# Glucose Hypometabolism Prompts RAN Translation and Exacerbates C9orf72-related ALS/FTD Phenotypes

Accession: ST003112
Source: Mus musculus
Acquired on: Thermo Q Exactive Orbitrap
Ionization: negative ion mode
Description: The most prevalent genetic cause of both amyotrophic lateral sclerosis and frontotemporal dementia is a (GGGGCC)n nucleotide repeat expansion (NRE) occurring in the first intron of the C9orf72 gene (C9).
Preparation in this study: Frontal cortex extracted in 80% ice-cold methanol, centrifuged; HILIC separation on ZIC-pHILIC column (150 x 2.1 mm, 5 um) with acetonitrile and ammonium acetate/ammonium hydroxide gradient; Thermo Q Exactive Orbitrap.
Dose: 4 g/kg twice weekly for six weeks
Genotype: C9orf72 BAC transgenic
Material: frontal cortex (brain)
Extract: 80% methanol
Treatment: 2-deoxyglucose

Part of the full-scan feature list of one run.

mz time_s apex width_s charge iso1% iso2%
134.025 911 2.9e4 119 - - -
190.951 912 1.7e5 8 - - -
116.972 912 2.4e4 124 - - -
191.012 914 3.3e5 15 - - -
85.029 914 2.8e5 14 - - -
191.034 914 8.9e4 27 - - -
273.010 914 8.3e4 18 1 10 -
135.031 914 4.3e4 16 - - -
332.960 914 2.9e4 18 - - -
218.006 914 2.9e4 102 - - -
112.985 915 3.2e5 18 - - -
450.948 915 2.1e5 31 1 25 10
213.001 915 1.0e5 18 - - -
295.004 915 6.3e4 13 - - -
310.978 915 5.7e4 18 - - -
132.982 915 4.9e4 109 - - -
125.900 915 4.5e4 38 - - -
391.021 915 3.8e4 258 - - -
116.035 916 2.8e5 9 - - -
123.902 916 1.7e5 72 - - -
174.992 916 1.1e5 283 - - -
98.967 916 6.8e4 182 - - -
166.054 916 5.6e4 259 - - -
135.050 916 2.4e4 12 - - -
293.997 918 2.4e5 46 - - -
185.082 918 5.0e4 314 - - -
449.951 918 4.9e4 31 - - -
273.022 918 4.1e4 22 - - -
139.051 918 3.2e4 198 - - -
288.988 918 3.0e4 12 - - -
232.988 918 2.9e4 22 - - -
310.965 918 2.6e4 12 - - -
190.949 919 1.8e5 15 1 8 -
191.050 919 3.7e4 9 - - -
405.028 919 2.5e4 13 - - -
119.040 920 4.1e4 8 - - -
191.001 920 3.2e4 41 - - -
158.127 922 3.4e4 61 - - -
217.016 922 3.3e4 23 - - -
127.015 923 1.8e5 9 - - -
296.990 923 4.9e4 18 - - -
116.035 924 2.9e5 6 - - -
135.031 925 4.0e4 12 - - -
191.039 925 3.3e4 21 - - -
191.383 927 2.8e4 28 - - -
223.024 927 2.5e4 15 - - -
191.027 928 2.8e5 33 - - -
175.024 928 2.1e5 17 1 7 -
190.659 928 3.6e4 40 - - -
119.040 928 3.5e4 8 - - -
143.021 928 3.0e4 135 - - -
270.101 929 1.9e5 324 - - -
191.090 929 1.4e5 39 - - -
191.031 929 1.3e5 40 - - -
422.087 929 1.0e5 14 - - -
119.030 929 3.2e4 10 - - -
135.031 930 2.9e4 18 - - -
157.014 930 2.9e4 18 - - -
112.985 932 3.1e5 18 - - -
191.044 932 3.2e4 27 - - -
190.992 932 3.0e4 24 - - -
119.025 932 2.7e4 142 - - -
130.051 933 1.7e5 125 - - -
271.081 933 4.0e4 19 - - -
137.024 934 1.3e5 127 - - -
484.048 934 8.9e4 14 1 15 -
101.061 934 6.2e4 245 - - -
215.993 934 3.2e4 28 - - -
174.101 934 3.0e4 23 - - -
255.107 936 1.2e5 22 1 12 -
293.063 936 3.2e4 20 - - -
131.082 937 1.0e5 20 - - -
191.045 937 2.6e4 9 - - -
123.056 938 7.5e4 326 - - -
269.518 938 5.3e4 20 - - -
260.513 938 3.3e4 14 - - -
119.030 938 2.9e4 15 - - -
308.507 939 7.1e4 13 - - -
179.045 939 3.2e4 233 - - -
337.110 939 2.9e4 20 - - -
190.949 941 1.2e5 13 - - -
112.986 944 3.0e5 5 - - -
320.978 944 2.5e5 13 1 8 -
252.924 944 6.6e4 43 - - -
119.040 944 3.5e4 10 - - -
159.985 946 1.2e5 12 - - -
386.033 946 9.8e4 15 - - -
342.960 946 4.1e4 10 - - -
234.913 946 2.9e4 39 - - -
330.901 946 2.8e4 23 - - -
138.985 947 4.6e4 13 - - -
116.035 950 3.0e5 12 - - -
112.999 950 2.4e5 17 - - -
125.900 950 4.5e4 8 - - -
484.879 950 3.2e4 35 - - -
121.031 951 2.9e5 342 - - -
131.035 951 2.1e5 258 - - -
161.009 951 8.1e4 13 - - -
113.061 952 3.0e4 142 - - -
117.075 952 2.9e4 254 - - -
